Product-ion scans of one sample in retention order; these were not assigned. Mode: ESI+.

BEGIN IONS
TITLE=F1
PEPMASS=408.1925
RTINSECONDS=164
408.1926 100
349.1836 50
350.1884 7
END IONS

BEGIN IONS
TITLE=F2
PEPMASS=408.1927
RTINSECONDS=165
408.1922 100
349.1832 50
350.1857 8
END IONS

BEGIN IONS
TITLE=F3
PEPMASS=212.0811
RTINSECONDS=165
212.0812 100
183.0785 47
161.0651 16
139.0520 15
146.0430 6
163.0269 5
148.0587 4
207.0546 4
190.0705 3
189.0408 3
126.0460 3
168.0504 3
100.9919 2
154.0544 2
END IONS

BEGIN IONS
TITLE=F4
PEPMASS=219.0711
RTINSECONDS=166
219.0706 100
190.0680 35
168.0544 32
161.0647 16
139.0521 11
181.0621 9
146.0422 8
155.0480 7
126.0431 6
148.0568 5
159.0498 4
133.0156 3
117.0380 3
133.0384 2
END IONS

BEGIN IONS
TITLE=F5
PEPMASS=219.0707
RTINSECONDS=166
219.0705 100
168.0550 27
190.0689 26
139.0525 18
161.0658 12
155.0458 8
117.0383 6
146.0421 6
126.0450 5
191.0701 5
181.0626 4
159.0508 4
195.0534 3
163.0288 2
END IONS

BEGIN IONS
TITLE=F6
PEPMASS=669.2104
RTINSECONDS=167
271.0334 100
399.1850 58
156.0110 43
272.0363 16
103.0381 14
353.1793 12
191.0947 9
400.1838 8
273.0275 6
235.1194 5
133.0872 5
323.1691 4
163.0968 4
158.0090 3
END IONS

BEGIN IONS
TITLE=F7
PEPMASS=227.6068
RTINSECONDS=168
205.0920 100
183.0774 41
161.0654 40
163.0286 31
207.0542 31
189.0449 22
139.0542 17
145.0169 15
181.0400 11
174.0738 10
196.0865 7
152.0585 6
126.0419 5
END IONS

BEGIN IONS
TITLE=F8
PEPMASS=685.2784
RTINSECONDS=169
415.2552 100
133.0856 24
416.2573 22
89.0604 21
271.0319 13
177.1132 11
156.0114 7
221.1389 5
327.2028 3
265.1661 3
134.0877 2
END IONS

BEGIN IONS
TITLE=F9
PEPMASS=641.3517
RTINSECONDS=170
227.1048 100
434.2292 11
228.1076 5
205.0920 5
434.7289 4
229.1027 2
END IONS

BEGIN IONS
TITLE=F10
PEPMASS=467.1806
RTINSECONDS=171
467.1807 100
465.1941 27
233.0705 6
251.0821 5
277.0954 5
207.0534 5
365.1513 5
189.0432 5
163.0270 4
407.1919 4
145.0177 3
321.1202 2
221.0678 2
409.1680 1
END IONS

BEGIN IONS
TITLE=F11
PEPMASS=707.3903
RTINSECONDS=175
249.1176 100
478.2549 10
250.1203 6
478.7563 5
227.1047 4
END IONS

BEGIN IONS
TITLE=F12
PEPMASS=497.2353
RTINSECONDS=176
495.2412 100
497.2371 38
437.2343 13
438.2366 3
END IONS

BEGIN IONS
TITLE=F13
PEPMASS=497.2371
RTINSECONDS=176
495.2414 100
437.2357 12
497.2389 12
438.2416 3
END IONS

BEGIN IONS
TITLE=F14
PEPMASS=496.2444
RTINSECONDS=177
496.2445 100
437.2369 59
438.2386 10
END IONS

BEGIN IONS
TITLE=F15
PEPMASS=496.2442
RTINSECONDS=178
496.2445 100
437.2360 59
438.2428 13
439.2439 4
END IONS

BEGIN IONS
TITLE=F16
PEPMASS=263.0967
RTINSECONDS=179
263.0990 100
234.0962 30
166.0901 21
89.0611 20
144.0739 19
212.0819 18
133.0901 16
181.0616 13
190.0670 11
203.0603 9
176.0793 8
140.0676 8
145.0736 7
114.9738 7
END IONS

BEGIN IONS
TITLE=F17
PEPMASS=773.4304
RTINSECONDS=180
271.1311 100
522.2817 10
272.1326 7
522.7823 7
249.1175 5
523.2850 2
END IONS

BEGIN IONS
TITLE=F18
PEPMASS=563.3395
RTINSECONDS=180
503.3063 100
133.0858 27
89.0595 24
504.3087 24
177.1127 12
505.3105 4
221.1408 4
309.1917 3
265.1642 3
87.0444 3
459.2813 2
END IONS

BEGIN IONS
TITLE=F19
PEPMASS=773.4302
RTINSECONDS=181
271.1314 100
522.2808 10
272.1335 7
522.7831 5
249.1178 4
273.1271 2
523.2864 2
END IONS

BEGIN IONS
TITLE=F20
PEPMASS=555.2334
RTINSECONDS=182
553.2466 100
495.2416 16
555.2413 13
437.2368 5
496.2437 3
END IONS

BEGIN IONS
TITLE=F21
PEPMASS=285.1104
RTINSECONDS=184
285.1100 100
144.0764 34
89.0619 21
217.0934 20
133.0836 18
146.0424 17
156.0112 17
168.0555 16
131.0619 13
193.0649 13
225.0918 12
155.0453 11
234.0938 11
247.1131 11
END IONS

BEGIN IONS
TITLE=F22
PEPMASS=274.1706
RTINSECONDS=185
89.0597 100
133.0867 90
102.0677 31
177.1132 26
80.0550 25
155.0982 20
124.0815 18
146.0936 13
221.1395 7
111.0735 5
134.0875 5
90.0641 5
168.1072 3
178.1138 3
END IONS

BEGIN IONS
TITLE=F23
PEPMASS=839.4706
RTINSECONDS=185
293.1443 100
566.3072 15
294.1466 8
566.8082 7
271.1319 4
567.3076 3
295.1399 2
END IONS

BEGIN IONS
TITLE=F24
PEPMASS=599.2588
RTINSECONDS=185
599.2584 100
233.0701 7
293.1438 6
277.0960 6
207.0535 5
189.0444 4
251.0816 3
381.1226 3
557.2260 3
512.1932 2
469.1676 2
292.0632 2
497.2255 2
248.0353 2
END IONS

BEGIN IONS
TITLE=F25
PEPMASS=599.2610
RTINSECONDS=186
597.2730 100
539.2675 16
481.2621 7
540.2715 5
END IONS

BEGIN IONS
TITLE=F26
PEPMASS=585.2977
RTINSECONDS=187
583.2939 100
525.2885 14
585.2938 11
526.2925 4
END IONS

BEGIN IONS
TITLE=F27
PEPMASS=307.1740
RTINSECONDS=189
89.0592 100
166.0909 46
133.0856 44
144.0789 36
188.1057 20
177.1129 18
134.0874 9
221.1415 9
210.1195 8
90.0642 6
122.0631 6
283.1769 6
261.1205 6
168.0573 5
END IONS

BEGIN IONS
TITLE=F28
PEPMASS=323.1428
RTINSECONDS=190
323.1444 100
147.0387 91
89.0606 44
160.0466 43
182.0597 41
271.1341 38
247.1025 36
225.0898 36
168.0562 35
181.0648 28
146.0427 27
204.0721 26
207.0587 25
205.0904 23
END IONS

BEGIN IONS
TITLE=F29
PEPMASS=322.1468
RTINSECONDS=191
322.1478 100
168.0553 16
89.0607 13
207.0570 10
181.0619 9
204.0722 9
195.0931 7
271.1289 6
225.0884 6
227.1051 6
133.0865 5
196.0891 5
235.0840 5
225.0670 5
END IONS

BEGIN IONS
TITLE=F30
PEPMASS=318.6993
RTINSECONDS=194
89.0597 100
133.0858 97
177.1127 44
102.0676 25
124.0811 25
155.0997 25
80.0544 21
146.0947 15
221.1387 9
199.1259 7
164.1052 6
90.0635 5
87.0448 5
168.1079 5
END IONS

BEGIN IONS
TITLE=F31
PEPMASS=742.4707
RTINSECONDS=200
740.4644 100
133.0859 29
89.0594 24
723.4388 20
177.1131 11
742.4689 11
724.4414 9
87.0439 4
131.0702 2
END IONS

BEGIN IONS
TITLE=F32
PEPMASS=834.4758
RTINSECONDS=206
834.4758 100
830.5248 7
831.5220 5
END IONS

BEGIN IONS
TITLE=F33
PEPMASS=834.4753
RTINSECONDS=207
834.4772 100
830.5202 7
133.0868 6
831.5197 3
831.4493 2
254.1082 2
598.1152 2
727.2922 2
134.1006 2
556.4866 1
814.5003 1
END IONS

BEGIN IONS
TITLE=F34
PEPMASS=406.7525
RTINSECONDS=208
89.0597 100
133.0857 95
177.1140 58
155.0985 30
102.0682 20
199.1259 16
124.0808 15
146.0922 14
221.1391 14
80.0547 11
134.0918 9
87.0452 8
168.1057 7
111.0731 6
END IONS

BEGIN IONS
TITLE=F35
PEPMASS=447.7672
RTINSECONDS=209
89.0597 100
133.0855 84
439.2538 66
166.0903 42
177.1131 41
188.1038 39
144.0764 34
210.1168 32
439.7541 29
232.1308 27
254.1441 25
221.1361 18
428.7615 14
428.2651 13
END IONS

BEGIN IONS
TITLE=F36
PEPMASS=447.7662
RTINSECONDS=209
89.0599 100
133.0853 74
439.2557 62
177.1123 45
166.0900 32
210.1156 30
188.1035 27
221.1388 24
254.1434 24
439.7562 24
232.1302 21
144.0776 19
428.2654 16
436.7808 16
END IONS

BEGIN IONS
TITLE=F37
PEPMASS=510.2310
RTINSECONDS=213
510.2306 100
363.1634 74
425.9230 15
305.1541 10
443.0196 10
364.1648 8
386.1516 7
461.1530 7
330.0253 7
371.7721 7
391.2040 7
123.0545 6
218.1310 6
461.9222 6
END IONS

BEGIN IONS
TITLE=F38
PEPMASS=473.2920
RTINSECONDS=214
133.0857 100
89.0602 67
177.1127 44
155.0988 20
199.1278 17
102.0690 15
221.1389 15
124.0804 14
311.1747 12
146.0923 11
80.0544 11
162.0541 9
243.1484 7
265.1719 7
END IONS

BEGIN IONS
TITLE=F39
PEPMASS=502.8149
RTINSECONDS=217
133.0848 100
89.0600 54
177.1115 48
501.2622 27
221.1370 27
188.1053 27
166.0889 24
243.1573 13
199.1254 12
287.1833 11
80.0541 9
283.1752 9
102.0680 8
144.0746 8
END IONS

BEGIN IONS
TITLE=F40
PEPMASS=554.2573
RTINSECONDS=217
554.2582 100
407.1871 39
408.1900 8
510.2945 8
552.1825 4
349.1769 4
409.1946 3
315.1454 3
484.0410 3
124.0665 3
235.1011 3
175.1001 3
552.6956 3
187.0884 3
END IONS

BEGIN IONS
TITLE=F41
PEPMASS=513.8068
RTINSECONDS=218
89.0584 100
133.0856 77
187.0893 57
144.0757 31
177.1107 31
505.2981 28
199.1215 27
188.1050 24
221.1371 22
166.0911 18
178.1162 15
155.0977 14
134.0910 13
210.1165 13
END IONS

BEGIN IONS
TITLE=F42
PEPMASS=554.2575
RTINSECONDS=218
554.2545 100
407.1938 40
408.1834 11
534.2891 9
170.0576 7
494.7377 7
216.1146 7
311.1755 7
538.3062 6
407.3476 6
417.0711 6
170.1166 6
133.1637 6
176.1539 6
END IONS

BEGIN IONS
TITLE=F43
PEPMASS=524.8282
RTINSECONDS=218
133.0856 100
89.0602 94
177.1131 42
243.1492 17
199.1263 17
221.1439 16
523.2815 15
188.1028 15
210.1184 15
232.1255 9
516.8218 9
134.0865 8
144.0747 7
155.0996 7
END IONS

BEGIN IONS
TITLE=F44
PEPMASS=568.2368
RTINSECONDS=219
568.2377 100
421.1695 56
363.1650 21
546.2785 13
535.2928 11
422.1685 10
510.2384 8
546.7779 7
240.1153 7
565.3059 6
175.0666 5
457.5136 5
350.6798 5
416.0665 5
END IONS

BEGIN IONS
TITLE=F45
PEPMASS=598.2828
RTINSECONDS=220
598.2839 100
451.2168 24
393.2084 10
452.2219 3
560.8110 3
177.1129 3
520.2445 2
119.0582 2
343.0128 2
104.0453 2
369.1597 2
583.5327 2
216.1234 2
318.9855 2
END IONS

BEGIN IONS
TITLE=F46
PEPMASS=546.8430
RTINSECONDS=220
133.0844 100
89.0595 79
177.1119 56
545.2846 34
221.1397 26
188.1039 26
144.0771 24
243.1491 23
199.1284 22
102.0669 16
87.0423 15
265.1727 12
166.0904 12
201.1136 11
END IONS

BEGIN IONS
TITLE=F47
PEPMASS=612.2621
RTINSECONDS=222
612.2620 100
465.1940 30
407.1847 16
466.2016 6
408.1929 3
554.2564 3
610.3215 2
467.1967 2
609.3784 2
140.0593 2
187.0699 2
225.0540 1
579.3311 1
349.1834 1
END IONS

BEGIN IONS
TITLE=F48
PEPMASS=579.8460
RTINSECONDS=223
193.0502 100
133.0858 65
579.8463 56
89.0590 48
563.2691 43
177.1132 41
571.3281 41
571.8328 41
237.0756 20
568.8575 20
194.0526 15
166.0916 14
569.3586 14
577.3696 14
END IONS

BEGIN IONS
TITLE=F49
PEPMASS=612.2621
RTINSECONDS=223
612.2612 100
465.1941 30
407.1874 19
466.2000 10
590.8267 7
554.2570 5
123.0798 5
89.0602 5
144.0785 5
349.1870 5
591.7708 5
259.0958 4
608.7725 4
495.2115 4
END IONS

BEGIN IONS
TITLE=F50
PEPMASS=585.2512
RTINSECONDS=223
582.3233 100
585.2502 95
582.8253 57
583.3261 28
89.0606 6
325.1313 5
347.1437 5
87.0483 4
270.9183 4
137.1078 3
297.1241 3
223.0601 3
343.1217 3
420.1971 3
END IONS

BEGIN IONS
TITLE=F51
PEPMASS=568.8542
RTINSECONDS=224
133.0861 100
89.0583 62
567.3000 58
177.1123 55
144.0780 42
243.1520 38
210.1177 28
103.0369 24
90.0630 23
309.1968 23
168.1064 23
233.1442 22
199.1270 21
265.1654 20
END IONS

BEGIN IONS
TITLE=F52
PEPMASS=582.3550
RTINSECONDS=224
133.0856 100
89.0601 81
177.1116 81
221.1397 57
199.1273 33
193.0504 25
155.0995 24
265.1697 19
580.3449 16
243.1553 15
124.0810 14
571.8314 13
580.2866 13
563.2714 9
END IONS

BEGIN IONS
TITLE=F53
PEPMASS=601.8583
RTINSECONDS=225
593.3463 100
599.8824 71
133.0887 59
89.0589 53
177.1143 53
144.0773 49
590.8780 41
593.8519 34
248.0444 28
287.1793 28
134.0874 26
599.2502 25
166.0824 23
277.1030 22
END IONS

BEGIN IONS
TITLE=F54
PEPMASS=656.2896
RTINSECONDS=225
656.2883 100
509.2203 34
451.2150 23
510.2290 7
517.1252 4
614.2329 4
452.2203 3
195.0340 3
393.2085 3
508.2324 3
251.1084 2
606.7814 2
511.2292 2
616.2499 2
END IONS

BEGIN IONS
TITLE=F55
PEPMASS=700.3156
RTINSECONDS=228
700.3176 100
553.2466 34
495.2372 19
554.2474 9
644.0079 6
697.4271 5
277.2149 4
140.0493 4
630.9114 3
543.3171 3
633.3401 3
552.2792 3
641.2058 3
395.1678 3
END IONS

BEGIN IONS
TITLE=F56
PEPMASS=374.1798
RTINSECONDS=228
331.1288 100
287.1027 58
199.1237 51
374.1782 27
332.1321 21
243.1133 20
251.0827 17
225.1033 14
182.0960 13
200.1265 8
223.0871 7
288.1063 7
313.1177 6
269.0904 5
END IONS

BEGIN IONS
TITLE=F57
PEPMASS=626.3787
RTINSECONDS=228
623.0308 100
624.0347 32
89.0595 17
177.1109 12
133.0876 9
541.0098 8
622.0234 7
246.9228 6
393.9706 5
243.1518 4
193.0479 4
124.0810 3
287.9478 3
456.9992 3
END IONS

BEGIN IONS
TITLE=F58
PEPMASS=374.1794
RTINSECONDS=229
331.1292 100
199.1233 47
287.1027 44
374.1798 35
251.0821 20
332.1329 20
243.1119 15
182.0971 12
225.1025 10
269.0938 7
200.1262 7
288.1078 7
313.1169 6
311.1379 6
END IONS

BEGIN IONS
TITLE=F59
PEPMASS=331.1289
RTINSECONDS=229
331.1297 100
199.1223 34
246.0778 19
287.1051 19
243.1183 18
245.0700 17
182.0990 13
171.0158 12
288.1044 11
200.1271 11
195.0898 11
278.0988 9
142.0809 9
126.0118 8
END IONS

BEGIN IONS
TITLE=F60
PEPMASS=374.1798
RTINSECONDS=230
331.1292 100
374.1796 47
287.1024 46
199.1234 44
332.1327 24
251.0805 19
243.1135 17
225.1027 12
182.0959 11
288.1065 7
200.1276 7
311.1365 7
313.1180 6
269.0929 6
END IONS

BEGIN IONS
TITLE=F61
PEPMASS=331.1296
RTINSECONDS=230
331.1263 100
199.1233 49
287.1032 45
182.0943 18
243.1134 17
200.1243 16
124.0792 16
125.0749 13
317.1043 11
329.2248 10
245.0699 9
167.0662 9
231.1159 9
143.0717 7
END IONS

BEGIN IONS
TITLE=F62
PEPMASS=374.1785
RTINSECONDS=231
331.1278 100
287.1025 64
199.1231 44
332.1313 31
374.1801 29
251.0800 22
288.1057 18
182.0949 18
243.1128 17
200.1251 9
225.1072 8
311.1369 6
223.0860 6
313.1245 5
END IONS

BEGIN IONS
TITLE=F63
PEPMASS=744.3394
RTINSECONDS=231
744.3419 100
597.2703 29
250.1077 11
598.2672 9
597.2208 7
539.2620 6
481.2690 6
593.6592 5
469.0171 5
476.3038 5
297.1146 4
227.9366 4
610.1320 4
664.3083 4
END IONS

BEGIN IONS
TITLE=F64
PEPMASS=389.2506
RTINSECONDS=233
387.1552 100
345.1097 98
389.2508 89
287.1032 42
199.1251 28
251.0814 24
346.1129 22
327.0997 18
243.1124 16
223.0897 10
269.0909 9
225.1031 9
253.1048 8
200.1256 8
END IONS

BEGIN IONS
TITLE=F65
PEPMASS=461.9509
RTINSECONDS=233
133.0856 100
89.0600 91
102.0681 40
134.0877 33
177.1114 31
164.1080 19
199.1274 17
175.0929 17
87.0428 17
460.3392 16
239.1488 15
243.1602 15
166.0890 14
190.0807 14
END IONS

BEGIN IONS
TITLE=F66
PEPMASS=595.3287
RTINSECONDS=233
595.3298 100
592.3236 16
344.1700 15
343.1676 11
593.3256 9
283.1400 5
345.1715 4
133.0868 3
211.1249 3
221.1392 3
352.9216 3
319.2321 2
593.7218 2
449.2205 2
END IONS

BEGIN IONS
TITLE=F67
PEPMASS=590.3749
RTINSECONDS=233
343.1660 100
115.0742 44
590.3701 38
344.1656 34
466.2236 10
573.3438 9
343.1214 8
345.1782 8
468.2491 7
467.2371 7
89.0596 6
577.3174 6
164.0688 6
116.0748 5
END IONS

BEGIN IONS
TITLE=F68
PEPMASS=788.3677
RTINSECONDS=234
788.3657 100
641.2998 44
642.2867 11
622.0284 10
164.0683 9
583.3113 9
769.3345 9
185.1044 9
185.9754 8
493.0311 8
784.7852 8
89.0583 8
483.1611 8
129.0742 8
END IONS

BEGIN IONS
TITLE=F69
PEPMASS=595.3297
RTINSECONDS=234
595.3299 100
343.1647 27
344.1709 22
592.3179 18
593.3278 18
592.3675 8
467.2392 4
285.1593 3
542.6046 3
509.1024 3
345.1721 3
133.0862 3
579.6401 3
213.1258 2
END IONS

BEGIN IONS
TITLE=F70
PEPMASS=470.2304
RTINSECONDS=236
345.1452 100
470.2356 33
286.1311 15
346.1438 15
335.1411 14
347.2199 14
328.1606 13
102.0732 11
202.0893 11
422.0120 11
235.1584 10
284.1210 10
340.1124 10
347.1478 10
END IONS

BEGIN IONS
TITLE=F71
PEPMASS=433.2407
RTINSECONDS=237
433.2401 100
375.0832 7
415.2424 7
376.0906 6
126.0168 5
311.9342 5
135.0294 5
348.1877 5
183.1290 5
247.0700 5
377.0827 5
278.1202 4
189.0995 4
177.1176 4
END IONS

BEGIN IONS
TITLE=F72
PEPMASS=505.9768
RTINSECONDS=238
133.0853 100
89.0591 64
155.0969 42
177.1117 40
124.0814 29
503.3037 25
263.1516 24
366.0966 18
102.0633 17
175.0933 16
199.1159 16
259.0657 14
411.2538 13
190.0995 13
END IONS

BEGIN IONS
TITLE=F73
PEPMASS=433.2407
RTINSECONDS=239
433.2415 100
133.0816 15
306.1347 10
386.1093 10
155.0908 9
431.1190 9
361.1370 9
267.1673 8
252.9139 7
310.1180 7
159.1160 7
334.1118 7
343.1794 7
311.0957 7
END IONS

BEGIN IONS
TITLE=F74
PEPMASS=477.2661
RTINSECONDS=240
477.2658 100
459.2856 12
251.0835 2
392.0670 2
128.0261 2
287.0807 2
466.1670 2
234.0921 2
422.2926 2
148.0708 2
157.0240 2
306.1805 2
474.7031 2
217.0874 2
END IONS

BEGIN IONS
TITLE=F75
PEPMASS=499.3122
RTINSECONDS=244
129.0906 100
133.0855 14
499.3085 11
497.2396 9
177.1043 6
89.0659 6
435.4840 6
237.0726 6
346.1562 5
177.0030 5
411.1593 5
103.1226 5
255.1286 5
314.1389 5
END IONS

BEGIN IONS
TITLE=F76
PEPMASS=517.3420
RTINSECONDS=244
129.0906 100
499.3076 21
133.0861 13
517.3463 13
515.2140 6
500.3134 6
130.0974 5
221.1469 5
503.3072 4
217.0662 4
215.0252 4
513.5816 3
177.1270 3
233.7883 3
END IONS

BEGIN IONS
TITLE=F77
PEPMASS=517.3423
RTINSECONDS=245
129.0909 100
499.3103 39
517.3419 23
177.1090 11
500.3194 11
133.0835 9
130.0961 7
261.1725 5
303.1215 5
437.2271 5
128.0760 4
464.2145 4
331.9051 4
176.1858 4
END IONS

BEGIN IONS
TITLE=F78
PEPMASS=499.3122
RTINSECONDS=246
129.0903 100
465.2038 14
261.1849 12
291.0674 12
284.0169 11
306.1354 10
126.0882 10
451.1903 10
499.3063 9
124.0752 9
267.0743 9
275.2154 9
456.2102 9
279.1639 9
END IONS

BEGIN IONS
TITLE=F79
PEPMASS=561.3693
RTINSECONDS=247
129.0921 100
561.3690 16
89.0593 14
543.3377 11
130.0926 11
131.0959 7
261.1681 5
133.0859 5
349.2352 4
544.3361 4
284.1559 4
193.0480 3
533.2604 3
285.1163 3
END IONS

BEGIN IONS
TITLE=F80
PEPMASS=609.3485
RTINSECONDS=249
609.3458 100
180.1013 46
303.1692 36
304.1674 18
257.1351 12
606.3947 8
434.1527 7
126.0979 6
303.1104 6
545.2068 6
547.1484 6
76.0747 6
455.0331 5
607.3571 5
END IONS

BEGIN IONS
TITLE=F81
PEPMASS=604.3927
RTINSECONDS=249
129.0907 100
604.3868 79
180.1043 28
587.3608 25
301.1518 25
257.1265 14
89.0580 13
155.1000 12
177.1150 12
482.2280 10
588.1172 9
301.1294 9
449.1589 9
502.5107 9
END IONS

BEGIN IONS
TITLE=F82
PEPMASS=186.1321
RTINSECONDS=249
163.1151 100
145.1023 34
127.0931 18
186.1292 15
181.1272 12
83.0829 7
81.0732 5
121.1001 5
131.0530 5
161.1045 5
181.9550 5
157.9991 5
105.0720 5
154.9611 5
END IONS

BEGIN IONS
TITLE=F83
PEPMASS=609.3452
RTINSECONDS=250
609.3452 100
180.1030 17
303.1741 12
606.2938 4
181.0996 4
129.0896 3
606.4081 3
305.1833 3
315.1346 2
591.3547 2
592.3599 2
302.1600 2
497.0619 2
355.2391 2
END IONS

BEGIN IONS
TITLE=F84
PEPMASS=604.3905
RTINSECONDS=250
129.0914 100
604.3901 78
587.3666 48
180.1025 31
133.0858 12
302.1587 11
601.2421 11
89.0611 10
303.1415 10
588.3649 10
301.1503 9
303.1694 8
309.1890 7
601.1735 6
END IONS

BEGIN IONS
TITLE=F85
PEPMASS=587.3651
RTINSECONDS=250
129.0905 100
177.1117 20
133.0863 17
173.1157 8
585.3057 8
261.1698 6
413.9769 6
449.1894 6
221.1481 6
381.9818 6
479.5167 6
177.0895 5
543.1736 5
485.6695 5
END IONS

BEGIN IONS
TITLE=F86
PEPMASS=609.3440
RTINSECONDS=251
609.3461 100
180.1036 17
303.1715 12
484.2483 6
606.3047 4
89.0603 4
130.0956 3
607.3340 3
124.0774 3
606.4096 3
166.0956 3
301.1553 2
315.1422 2
591.3643 2
END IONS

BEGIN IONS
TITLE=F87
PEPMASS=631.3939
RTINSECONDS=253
129.0906 100
629.3043 39
628.0960 26
177.1115 25
89.0589 16
405.2037 16
287.1423 15
631.3906 14
599.2474 13
450.1685 13
373.1869 12
443.2769 12
125.0000 11
434.1723 11
END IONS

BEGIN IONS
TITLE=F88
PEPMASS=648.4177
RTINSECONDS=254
129.0912 100
648.4161 100
133.0838 24
631.4073 16
237.0024 13
645.0470 13
238.0671 11
495.1828 11
516.6997 11
258.1879 11
644.5571 11
164.0712 10
262.1801 10
307.1655 10
END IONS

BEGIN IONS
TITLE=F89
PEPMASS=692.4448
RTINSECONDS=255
692.4416 100
129.0927 64
622.0322 19
380.1656 18
177.1113 16
265.1623 13
234.1132 13
148.0781 12
640.3394 12
345.2248 12
675.4124 12
689.0359 11
180.1024 11
251.1067 11
END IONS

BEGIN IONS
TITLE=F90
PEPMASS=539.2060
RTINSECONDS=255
187.0866 100
463.1874 28
170.0617 21
311.0777 14
480.1352 13
487.2739 13
489.1122 13
299.1226 12
246.0857 12
362.0238 12
292.9098 11
355.6850 11
91.0643 11
205.2022 11
END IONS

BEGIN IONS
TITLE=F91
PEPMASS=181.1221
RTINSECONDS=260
181.1191 100
109.1055 10
135.1219 10
139.0995 10
122.0671 8
163.1087 8
85.0676 8
95.9749 8
108.9630 8
159.9690 6
95.0861 6
END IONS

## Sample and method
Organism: Homo sapiens
Acquired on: maXis
Study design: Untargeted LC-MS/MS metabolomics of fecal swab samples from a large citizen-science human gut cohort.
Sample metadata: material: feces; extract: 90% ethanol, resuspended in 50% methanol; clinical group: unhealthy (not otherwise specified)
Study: AmericanGut3K dataset
